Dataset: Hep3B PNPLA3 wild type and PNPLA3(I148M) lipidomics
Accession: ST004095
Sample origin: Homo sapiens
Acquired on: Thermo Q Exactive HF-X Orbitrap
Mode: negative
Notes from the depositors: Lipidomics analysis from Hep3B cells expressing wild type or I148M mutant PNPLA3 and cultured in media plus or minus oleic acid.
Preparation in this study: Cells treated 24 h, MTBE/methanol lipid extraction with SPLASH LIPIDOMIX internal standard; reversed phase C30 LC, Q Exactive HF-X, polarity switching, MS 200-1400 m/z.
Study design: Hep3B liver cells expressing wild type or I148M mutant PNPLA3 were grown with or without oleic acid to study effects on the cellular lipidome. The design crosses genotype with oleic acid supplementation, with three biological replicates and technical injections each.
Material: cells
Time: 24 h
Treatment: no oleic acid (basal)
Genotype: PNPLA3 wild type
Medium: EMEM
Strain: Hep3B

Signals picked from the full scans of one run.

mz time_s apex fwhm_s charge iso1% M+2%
866.6645 1059 1.0e5 30 - - -
758.6082 1059 7.6e4 7 1 44 -
784.6228 1060 1.6e5 7 1 55 -
710.6219 1062 1.2e5 7 - - -
834.6288 1062 1.1e5 7 1 55 -
737.6410 1062 8.3e4 7 - - -
900.7158 1062 4.3e4 5 - - -
742.6317 1063 4.6e4 30 - - -
772.6439 1063 4.1e4 6 1 77 -
674.6457 1063 4.0e4 6 - - -
711.6257 1064 1.0e5 7 1 65 -
1085.7793 1064 1.0e5 9 1 75 39
766.6031 1064 6.4e4 4 1 66 -
704.6564 1064 6.4e4 6 1 42 -
642.5968 1064 5.7e4 6 - - -
669.6155 1064 4.4e4 4 - - -
809.6171 1064 4.3e4 4 - - -
684.6073 1065 1.1e5 5 - - -
750.6237 1065 1.2e5 6 1 47 -
985.7482 1065 1.0e5 11 1 71 33
864.6492 1065 8.1e4 7 1 71 -
682.6365 1066 1.4e5 7 1 38 -
227.9815 1068 3.9e4 25 - - -
1011.7639 1068 3.3e5 8 1 59 20
1037.7790 1068 2.3e5 8 1 66 23
786.6384 1068 7.0e4 8 1 51 -
861.5949 1068 6.3e4 27 - - -
737.5809 1071 7.1e4 49 - - -
878.6641 1072 1.1e5 7 - - -
854.6635 1073 2.0e5 8 1 48 -
204.9398 1073 1.3e5 139 - - -
694.2931 1073 1.1e5 5 - - -
446.9055 1073 1.1e5 15 - - -
792.6173 1073 8.3e4 7 - - -
297.1529 1073 7.3e4 195 - - -
689.3333 1073 6.9e4 4 - - -
806.6194 1073 6.0e4 5 - - -
650.8676 1073 5.5e4 7 - - -
334.9970 1073 4.9e4 12 - - -
230.9859 1073 4.8e4 11 - - -
1344.2727 1074 1.8e5 4 1 71 55
1334.2431 1074 1.7e5 4 1 79 60
214.4068 1074 1.3e5 7 - - -
852.6492 1074 1.2e5 6 1 59 -
793.5524 1074 6.4e4 5 1 66 -
203.9405 1074 6.4e4 16 - - -
372.9015 1074 4.5e4 20 - - -
898.6900 1074 4.0e4 9 - - -
780.6726 1075 2.0e5 5 1 59 -
668.6125 1075 1.2e5 5 1 37 -
514.8925 1075 9.1e4 9 - - -
229.9054 1075 8.0e4 7 - - -
588.8973 1075 7.0e4 14 - - -
302.8322 1075 6.1e4 5 - - -
594.5909 1075 6.0e4 7 - - -
629.4419 1075 5.6e4 12 - - -
531.4090 1075 5.3e4 8 - - -
902.6846 1075 4.7e4 11 - - -
884.7204 1076 2.0e5 8 1 65 -
214.4112 1076 1.1e5 5 - - -
206.9419 1076 6.6e4 42 - - -
656.8855 1076 5.4e4 12 - - -
952.7053 1076 5.3e4 4 - - -
520.9099 1077 2.1e5 67 - - -
719.5862 1077 9.3e4 106 - - -
202.9391 1077 9.1e4 59 - - -
941.6964 1077 4.3e4 16 - - -
567.5360 1078 4.4e4 25 - - -
348.9539 1080 5.2e4 60 - - -
902.6648 1080 5.1e4 5 1 79 -
692.6565 1082 4.6e4 4 1 48 -
802.6334 1082 3.8e4 5 - - -
1317.8860 1084 7.2e4 9 1 69 38
867.6686 1084 3.7e4 12 - - -
843.5923 1085 1.8e5 70 - - -
896.6359 1085 1.7e5 7 1 49 13
1443.9317 1085 7.9e4 9 1 102 -
964.6230 1085 6.6e4 7 1 55 -
721.5865 1085 4.8e4 42 - - -
748.6175 1085 4.1e4 36 - - -
720.6515 1086 3.0e5 5 1 50 13
788.6392 1086 2.6e5 6 1 47 13
763.6040 1086 1.0e5 98 - - -
845.5990 1086 5.6e4 28 - - -
776.6390 1087 3.1e5 5 - - -
698.6233 1087 5.7e4 4 1 55 -
1039.9027 1087 5.3e4 6 1 89 -
822.6292 1087 4.9e4 5 - - -
1365.8821 1087 4.5e4 10 - - -
666.5099 1087 3.9e4 35 - - -
902.6852 1088 4.1e4 19 - - -
1343.9013 1089 2.7e5 11 1 83 33
720.5900 1089 5.2e4 78 - - -
815.5629 1089 4.3e4 36 - - -
1394.9181 1089 6.4e4 24 - - -
830.5929 1089 4.5e4 39 - - -
1366.8866 1089 4.2e4 9 - - -
666.6411 1090 2.2e5 5 1 44 -
734.6292 1090 1.2e5 5 1 43 -
1469.9448 1090 7.9e4 15 1 104 -
696.6514 1091 2.4e5 6 1 54 17
764.6394 1091 1.7e5 6 1 56 -
878.6649 1091 9.7e4 6 1 58 18
248.9725 1092 2.0e5 118 - - -
684.4558 1092 5.5e4 8 2 79 -
1419.9300 1093 2.1e5 14 1 88 -
1391.8982 1093 1.2e5 10 1 100 78
230.9312 1094 7.9e4 144 - - -
816.6488 1094 5.2e4 6 - - -
742.6319 1095 5.1e4 99 - - -
234.9291 1096 1.0e5 145 - - -
795.5884 1097 4.0e4 72 - - -
1495.9618 1098 5.4e4 11 1 97 -
1445.9465 1099 3.2e5 14 1 93 -
1417.9147 1099 2.3e5 8 1 82 -
1485.9019 1099 8.4e4 8 1 64 42
693.6571 1099 4.7e4 8 - - -
1553.8891 1099 4.4e4 7 1 113 63
716.6163 1099 4.2e4 98 - - -
698.6229 1100 1.1e5 5 1 49 33
697.4633 1100 6.3e4 9 2 124 -
692.6566 1100 6.2e4 6 - - -
822.6301 1100 5.7e4 5 - - -
823.6269 1100 5.2e4 12 - - -
1467.9297 1100 4.9e4 12 1 108 -
662.6456 1101 4.9e4 5 - - -
696.6516 1102 1.8e5 5 1 55 -
764.6400 1102 7.6e4 5 - - -
1358.9203 1102 5.2e4 13 1 48 -
713.5376 1103 6.2e4 121 - - -
710.9730 1104 6.2e4 8 - - -
1443.9295 1105 1.8e5 10 1 94 -
942.7175 1105 9.0e4 20 1 61 -
249.0340 1105 4.6e4 25 - - -
1472.9662 1106 1.8e5 18 - - -
706.6722 1106 1.0e5 4 - - -
1013.7791 1106 8.1e4 10 1 68 32
1511.9181 1106 6.4e4 8 1 76 39
887.7227 1107 1.6e5 22 - - -
1357.9167 1107 6.8e4 10 - - -
710.4715 1107 6.0e4 8 - - -
1383.9325 1108 1.8e5 10 1 77 28
1039.7952 1108 1.7e5 8 1 67 36
794.7244 1109 4.2e4 4 - - -
1007.8971 1109 3.9e4 74 - - -
842.6653 1110 6.3e4 7 1 69 -
1434.9503 1110 4.2e4 12 - - -
849.6786 1110 3.9e4 38 - - -
538.5285 1111 9.3e4 97 - - -
888.7257 1112 1.3e5 17 1 30 -
820.7403 1112 8.5e4 5 1 62 -
874.6932 1112 4.3e4 21 1 72 -
1538.9372 1112 3.9e4 19 - - -
312.1719 1112 3.9e4 124 - - -
1469.9449 1113 9.5e4 21 1 104 -
1319.9001 1113 5.1e4 11 1 62 42
1471.9625 1114 2.3e5 18 - - -
1346.9204 1114 1.9e5 11 1 47 -
1409.9499 1115 2.0e5 8 1 85 41
670.6273 1115 9.3e4 5 1 33 33
723.4788 1115 3.7e4 8 - - -
697.6462 1116 5.7e4 4 - - -
1367.8992 1116 3.9e4 8 1 81 -
848.6756 1117 7.0e4 28 - - -
795.6356 1117 6.1e4 33 - - -
248.8859 1117 4.2e4 31 - - -
1345.9165 1118 2.2e5 11 - - -
890.6862 1118 1.5e5 23 1 65 -
685.4650 1119 5.3e4 7 2 73 -
1461.9003 1119 4.6e4 14 1 91 -
537.5251 1120 2.4e5 130 - - -
248.9724 1120 2.0e5 11 - - -
916.7018 1120 1.9e5 36 1 56 24
1393.9144 1120 1.7e5 9 1 90 -
1435.9687 1120 1.1e5 10 1 103 46
1497.9758 1120 1.1e5 14 1 101 -
727.5999 1120 4.8e4 111 - - -
859.5876 1120 3.7e5 103 1 66 -
735.5816 1120 2.4e5 110 - - -
841.6262 1120 4.5e4 41 - - -
737.5804 1121 9.4e4 105 - - -
741.5689 1121 5.1e4 55 - - -
249.0312 1121 4.7e4 11 - - -
1555.9045 1122 8.6e4 8 1 68 -
790.6548 1124 2.6e5 9 1 54 17
698.4714 1124 1.2e5 6 2 90 -
1487.9168 1124 1.0e5 12 1 102 48
552.5442 1124 8.6e4 85 - - -
344.9790 1124 7.4e4 106 - - -
214.4095 1124 6.5e4 13 - - -
712.6386 1124 5.7e4 8 - - -
706.6726 1124 5.0e4 6 - - -
1011.8109 1125 6.3e4 20 1 56 -
840.6210 1126 6.7e4 65 - - -
694.6727 1128 5.4e4 4 - - -
482.3356 1128 4.4e4 19 - - -
297.1622 1128 4.2e4 29 - - -
846.7553 1128 3.7e4 4 - - -
1513.9316 1129 1.3e5 11 1 110 50
834.7557 1129 1.0e5 6 1 29 -
1581.9201 1129 8.3e4 9 1 95 55
1495.9604 1129 7.4e4 11 1 90 -
1649.9095 1129 5.5e4 6 1 65 -
1359.9326 1129 4.7e4 12 1 92 -
1507.9158 1129 4.5e4 10 1 74 -
820.7405 1129 4.2e4 10 - - -
711.4791 1129 1.3e5 10 2 92 -
808.7400 1129 5.2e4 4 1 79 -
748.6177 1129 5.0e4 17 - - -
481.3321 1130 1.2e5 19 - - -
861.5927 1130 9.2e4 70 - - -
280.9829 1130 5.8e4 63 - - -
856.6798 1131 1.1e5 8 - - -
727.6474 1131 7.2e4 28 - - -
474.2858 1131 5.0e4 14 - - -
294.9819 1131 4.7e4 40 - - -
761.6042 1131 4.4e4 64 - - -
625.5769 1131 4.1e4 12 - - -
1141.8422 1131 3.8e4 32 - - -
551.5408 1132 2.0e5 103 - - -
582.5306 1132 4.8e4 33 - - -
839.6184 1133 1.2e5 79 - - -
1471.9611 1134 3.1e5 10 1 92 -
762.6004 1134 1.8e5 99 - - -
1607.9340 1134 5.3e4 9 1 130 77
1407.9297 1134 3.9e4 8 1 89 -
1385.9480 1135 1.8e5 12 1 88 39
1539.9487 1136 9.7e4 9 1 91 36
595.5677 1136 5.5e4 30 - - -
770.5741 1136 5.0e4 77 - - -
724.4866 1137 1.2e5 7 2 90 -
738.5831 1137 4.3e4 37 - - -
1462.9802 1137 4.0e4 11 - - -
1411.9639 1138 3.7e5 10 1 81 40
1433.9447 1138 6.2e4 10 1 77 -
248.8885 1138 4.1e4 17 - - -
694.6722 1139 4.7e4 5 - - -
967.8455 1139 4.8e4 7 1 72 -
1475.9919 1141 3.5e5 22 1 78 -
243.1600 1142 3.9e4 39 - - -
1437.9814 1143 2.7e5 9 1 88 45
1459.9628 1143 5.4e4 8 1 81 86
520.9098 1144 2.4e5 13 - - -
248.9723 1144 2.2e5 22 - - -
1347.9317 1144 1.2e5 11 1 90 42
1499.9902 1144 7.9e4 30 1 66 -
1395.9300 1145 1.1e5 11 1 76 -
248.9480 1146 6.3e4 8 - - -
686.4717 1146 3.9e4 9 - - -
248.9722 1146 2.0e5 5 - - -
846.7556 1146 7.0e4 8 1 52 -
820.7407 1146 6.2e4 5 1 61 -
555.4982 1148 3.3e5 98 - - -
822.7557 1148 2.2e5 5 1 58 15
1489.9330 1148 8.0e4 16 1 105 50
699.4792 1148 7.8e4 10 2 104 -
294.1792 1148 5.8e4 46 - - -
1557.9191 1148 5.6e4 8 1 86 56
226.9109 1148 5.1e4 68 - - -
848.7710 1148 3.5e5 5 1 64 -
1421.9455 1148 2.8e5 12 1 98 -
580.5755 1148 8.4e4 90 1 28 -
916.7584 1148 6.1e4 5 - - -
1509.9301 1148 3.8e4 11 1 101 -
1515.9483 1149 1.6e5 11 1 100 45
513.4513 1149 1.0e5 73 - - -
236.1051 1149 6.8e4 136 - - -
313.2383 1149 4.7e4 153 - - -
1463.9990 1149 4.2e4 12 1 100 -
712.4865 1150 1.6e5 12 2 105 -
566.5597 1150 9.7e4 63 1 27 -
1583.9351 1150 8.8e4 10 1 97 60
1651.9227 1151 4.5e4 14 1 84 55
426.4034 1151 4.2e4 74 - - -
462.3224 1153 5.1e4 63 - - -
1535.9427 1153 4.2e4 19 - - -
223.0280 1153 3.9e4 25 - - -
299.9189 1154 3.1e5 88 1 14 -
565.5563 1154 2.4e5 84 - - -
736.5849 1154 1.3e5 109 - - -
290.8655 1154 3.9e4 46 - - -
725.4948 1155 1.4e5 12 2 88 -
221.1543 1155 5.2e4 73 - - -
514.4541 1155 4.4e4 31 - - -
299.2590 1155 3.7e4 72 - - -
579.5721 1155 1.7e5 110 - - -
1609.9501 1155 6.2e4 11 1 115 59
583.5299 1156 2.7e5 92 - - -
248.9723 1156 2.0e5 9 - - -
473.2824 1156 1.3e5 55 - - -
1541.9640 1156 1.2e5 10 1 99 47
1536.9511 1156 3.8e4 9 - - -
708.6881 1157 8.2e4 5 - - -
862.6858 1157 5.4e4 7 1 48 -
1387.9628 1158 8.0e4 13 1 92 -
1294.1246 1158 6.5e4 5 1 74 -
1416.9889 1159 4.2e4 10 - - -
1435.9618 1160 3.9e4 12 - - -
1413.9792 1161 2.0e5 12 1 91 41
715.6127 1161 7.6e4 136 - - -
1389.9698 1162 4.0e4 12 - - -
1500.9967 1162 3.9e4 12 1 129 -
248.9722 1163 2.3e5 5 - - -
1478.0090 1163 1.9e5 14 1 95 54
1461.9768 1163 4.9e4 10 1 107 -
1439.9951 1164 2.6e5 9 1 86 42
248.9480 1164 7.0e4 14 - - -
1436.9649 1164 4.1e4 9 - - -
848.7718 1165 5.8e4 6 1 59 -
822.7564 1166 5.5e4 4 - - -
1466.0129 1167 4.7e4 9 - - -
623.5987 1168 4.5e4 67 - - -
1350.9499 1169 5.3e4 12 1 71 -
1592.3742 1170 5.6e4 5 1 130 -
1467.0137 1170 4.0e4 8 - - -
1375.9633 1171 3.0e5 11 1 79 35
1013.8264 1171 6.1e4 20 - - -
1349.9477 1171 6.1e4 13 - - -
1063.8635 1171 4.3e4 6 1 94 -
995.8758 1172 1.7e5 6 1 75 28
700.4860 1172 5.4e4 5 2 47 -
1491.9495 1174 4.9e4 12 1 80 -
1585.9503 1174 3.8e4 13 - - -
713.4950 1175 6.6e4 12 2 94 -
1517.9615 1175 6.3e4 15 1 94 53
1294.1251 1175 5.4e4 4 - - -
757.6466 1175 4.7e4 9 - - -
612.5641 1176 8.5e4 74 - - -
1543.9779 1176 6.0e4 11 1 103 -
1559.9344 1176 4.4e4 11 1 60 -
1432.0074 1177 5.4e4 12 - - -
1586.9518 1177 3.7e4 12 1 77 -
1475.9912 1178 2.1e5 12 1 76 -
726.5021 1178 7.7e4 9 - - -
640.5951 1178 6.3e4 32 - - -
570.5172 1179 3.7e4 61 - - -
280.8982 1179 6.4e4 36 - - -
286.0267 1180 1.6e5 14 - - -
1480.0219 1180 8.1e4 10 1 72 -
248.8855 1181 1.6e5 7 - - -
727.0041 1181 7.5e4 10 - - -
944.7325 1181 5.1e4 25 1 56 -
248.9275 1181 4.7e4 30 - - -
368.8893 1181 4.6e4 10 - - -
723.6861 1181 3.8e4 55 - - -
446.9057 1182 2.0e5 11 - - -
848.7713 1182 1.5e5 5 1 61 -
332.9218 1182 1.2e5 9 - - -
248.9748 1182 1.1e5 8 - - -
850.7844 1182 9.4e4 4 - - -
214.4058 1182 9.1e4 18 - - -
407.1685 1182 7.1e4 71 - - -
530.8678 1182 4.8e4 10 - - -
504.8647 1182 4.4e4 8 - - -
398.3720 1182 4.1e4 25 - - -
240.9283 1182 4.0e4 10 - - -
396.9675 1182 3.9e4 12 - - -
396.8908 1182 3.9e4 10 - - -
225.0072 1182 3.7e4 13 - - -
204.9699 1183 1.6e5 11 - - -
514.8926 1183 1.5e5 13 - - -
248.8906 1183 1.4e5 15 - - -
362.9409 1183 1.1e5 7 - - -
430.0689 1183 1.1e5 19 - - -
582.8803 1183 7.4e4 33 - - -
1389.9783 1183 5.9e4 14 1 86 -
336.9416 1183 5.3e4 9 - - -
404.9291 1183 5.3e4 9 - - -
532.9421 1183 4.8e4 13 - - -
488.8926 1183 4.7e4 13 - - -
330.9933 1183 4.4e4 7 - - -
1415.9950 1184 9.3e4 10 1 95 42
470.9718 1184 8.5e4 8 - - -
333.9379 1184 6.9e4 11 - - -
373.0496 1184 4.6e4 10 - - -
243.9465 1184 4.2e4 16 - - -
498.9160 1184 4.2e4 12 - - -
300.9019 1184 4.1e4 13 - - -
266.9321 1184 3.8e4 12 - - -
918.7170 1185 6.4e4 18 - - -
401.9253 1185 5.2e4 14 - - -
352.9878 1185 3.9e4 28 - - -
874.7879 1185 3.8e4 8 - - -
274.9766 1186 2.0e5 36 - - -
556.5013 1186 1.5e5 97 - - -
584.5329 1186 1.1e5 81 - - -
1442.0089 1186 1.0e5 12 1 87 54
436.9492 1186 7.9e4 16 - - -
248.9362 1186 5.5e4 13 - - -
572.9240 1186 5.0e4 13 - - -
248.9881 1186 4.7e4 19 - - -
588.8974 1187 1.3e5 34 - - -
556.8805 1187 6.2e4 15 - - -
248.9927 1187 4.8e4 17 - - -
606.9474 1187 4.4e4 35 - - -
295.9517 1187 4.4e4 44 - - -
624.8678 1188 8.1e4 7 - - -
364.8798 1188 5.3e4 32 - - -
650.8680 1188 4.3e4 17 - - -
608.8924 1188 4.0e4 21 - - -
